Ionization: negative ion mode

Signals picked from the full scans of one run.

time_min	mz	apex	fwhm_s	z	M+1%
18.95	375.870	2.8e5	9	-	-
18.95	840.708	2.1e5	11	-	-
18.95	946.672	1.4e5	8	-	-
18.95	799.732	8.8e4	10	-	-
18.95	100.989	5.7e4	8	-	-
18.95	118.927	5.6e4	18	-	-
18.95	893.687	4.6e4	6	-	-
18.97	355.874	3.6e5	9	-	-
18.97	648.770	9.8e4	6	1	24
18.98	194.906	4.2e5	15	-	-
18.98	522.807	3.9e5	10	1	7
18.98	628.774	3.6e5	9	1	8
18.98	562.801	2.8e5	9	-	-
18.98	117.929	2.1e5	20	-	-
18.98	734.739	1.9e5	9	-	-
18.98	363.861	1.4e5	8	1	19
18.98	681.758	1.1e5	6	1	30
18.98	701.754	9.7e4	8	-	-
18.98	352.868	8.6e4	9	-	-
18.98	754.737	8.6e4	6	-	-
18.98	787.723	8.1e4	6	-	-
18.98	326.910	7.4e4	10	-	-
18.98	595.786	7.1e4	5	1	26
18.98	461.838	5.5e4	8	-	-
18.98	272.883	5.4e4	8	-	-
18.98	500.825	5.4e4	9	-	-
18.98	432.874	4.4e4	9	-	-
19.00	689.745	7.0e4	6	1	39
19.00	636.761	6.3e4	6	-	-
19.00	583.777	4.8e4	6	1	34
19.00	856.681	1.3e5	6	-	-
19.00	383.857	1.1e5	6	1	13
19.00	284.899	1.0e5	12	-	-
19.00	962.647	7.4e4	8	-	-
19.00	195.906	5.1e4	15	-	-
19.00	575.790	5.0e4	6	-	-
19.00	392.881	4.9e4	11	-	-
19.00	469.825	4.6e4	6	-	-
19.02	538.780	2.1e5	9	1	7
19.02	644.748	1.7e5	6	1	19
19.02	578.775	1.1e5	9	-	-
19.02	656.756	6.2e4	6	-	-
19.02	697.732	5.5e4	6	1	45
19.03	472.809	3.2e5	8	1	8
19.03	750.716	1.3e5	8	-	-
19.03	424.830	1.3e5	8	1	28
19.03	286.917	8.4e4	11	-	-
19.03	664.743	7.7e4	5	1	33
19.03	872.654	7.4e4	6	-	-
19.03	351.874	6.6e4	6	-	-
19.03	978.619	6.5e4	6	-	-
19.03	611.762	6.1e4	6	-	-
19.03	603.773	6.1e4	6	-	-
19.03	391.844	6.0e4	7	-	-
19.03	652.735	5.3e4	5	1	66
19.03	516.798	4.3e4	8	-	-
19.05	371.848	6.6e4	6	-	-
19.05	766.689	9.4e4	8	-	-
19.05	619.749	5.6e4	6	1	38
19.07	660.722	1.3e5	6	1	28
19.07	594.748	9.5e4	8	-	-
19.07	368.843	8.9e4	12	-	-
19.07	474.807	4.4e4	8	-	-
19.07	485.799	4.3e4	6	-	-
19.08	129.020	4.2e5	6	-	-
19.08	488.783	2.6e5	9	-	-
19.08	554.756	1.8e5	6	1	11
19.08	676.698	1.1e5	6	1	21
19.08	288.896	9.3e4	15	-	-
19.08	220.945	8.6e4	15	-	-
19.08	782.663	8.3e4	8	-	-
19.08	440.804	7.7e4	8	1	30
19.08	798.637	7.0e4	9	-	-
19.08	610.725	6.5e4	9	-	-
19.08	490.781	5.0e4	9	-	-
19.08	183.935	5.0e4	26	-	-
19.08	532.773	4.8e4	11	-	-
19.08	379.835	4.4e4	6	-	-
19.10	448.791	4.5e5	10	1	9
19.10	180.933	1.1e5	15	-	-
19.10	692.672	7.9e4	6	-	-
19.10	156.952	6.0e4	26	-	-
19.10	626.699	4.6e4	9	-	-
19.10	572.728	4.5e4	6	-	-
19.13	304.870	9.6e4	15	-	-
19.13	814.609	6.0e4	8	-	-
19.13	548.746	5.5e4	9	-	-
19.13	98.949	5.1e4	6	-	-
19.13	830.583	4.4e4	9	-	-
19.13	343.830	4.3e4	11	-	-
19.15	570.730	1.6e5	8	-	-
19.15	504.757	1.6e5	9	1	5
19.15	384.817	1.3e5	10	-	-
19.15	302.891	6.1e4	15	-	-
19.15	588.702	4.8e4	9	-	-
19.15	522.729	4.7e4	12	-	-
19.15	464.765	3.7e5	12	1	8
19.15	161.958	3.0e5	18	-	-
19.15	140.940	2.3e5	20	-	-
19.15	184.930	1.5e5	20	-	-
